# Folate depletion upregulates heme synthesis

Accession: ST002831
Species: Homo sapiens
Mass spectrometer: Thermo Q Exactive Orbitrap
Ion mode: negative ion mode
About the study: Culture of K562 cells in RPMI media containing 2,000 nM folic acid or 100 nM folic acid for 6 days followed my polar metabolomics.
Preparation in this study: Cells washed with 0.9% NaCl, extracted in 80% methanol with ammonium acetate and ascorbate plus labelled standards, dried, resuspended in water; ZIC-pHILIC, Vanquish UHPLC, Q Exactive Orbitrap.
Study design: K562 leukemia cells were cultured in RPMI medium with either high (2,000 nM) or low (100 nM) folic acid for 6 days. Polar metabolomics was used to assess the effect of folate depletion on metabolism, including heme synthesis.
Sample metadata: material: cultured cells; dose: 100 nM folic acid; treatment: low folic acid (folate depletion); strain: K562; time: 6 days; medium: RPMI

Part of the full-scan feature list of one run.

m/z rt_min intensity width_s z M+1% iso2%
223.072 2.86 8.3e4 13 - - -
109.029 2.86 7.9e4 9 - - -
185.045 2.89 7.8e5 13 - - -
166.054 2.89 5.4e5 187 - - -
106.022 2.89 5.4e5 11 - - -
101.061 2.89 4.2e5 19 - - -
213.051 2.89 3.4e5 28 - - -
303.072 2.89 2.8e5 17 - - -
286.093 2.89 2.5e5 15 - - -
72.009 2.89 2.4e5 9 - - -
229.046 2.89 2.3e5 13 - - -
227.067 2.89 1.6e5 21 - - -
301.020 2.89 1.3e5 15 - - -
273.044 2.89 1.3e5 9 - - -
218.067 2.89 1.2e5 11 - - -
323.052 2.89 1.1e5 6 - - -
381.046 2.89 1.0e5 9 - - -
240.015 2.89 9.9e4 6 - - -
343.067 2.89 9.8e4 17 - - -
322.077 2.89 9.7e4 6 - - -
387.057 2.89 9.1e4 13 - - -
376.088 2.89 8.6e4 6 - - -
547.093 2.89 8.5e4 13 - - -
378.068 2.89 8.4e4 4 - - -
276.072 2.89 8.3e4 11 - - -
292.107 2.89 8.0e4 11 - - -
249.061 2.89 8.0e4 6 - - -
363.058 2.89 7.6e4 6 - - -
233.030 2.93 6.2e5 10 - - -
211.036 2.93 3.5e5 45 - - -
140.046 2.93 2.5e5 9 - - -
225.051 2.93 1.9e5 9 - - -
338.063 2.93 1.6e5 12 - - -
313.057 2.93 1.6e5 5 - - -
303.055 2.93 1.4e5 6 - - -
262.064 2.93 1.1e5 6 - - -
233.155 2.93 1.1e5 19 - - -
415.100 2.93 9.9e4 6 - - -
279.062 2.93 9.6e4 9 - - -
311.041 2.93 9.5e4 9 - - -
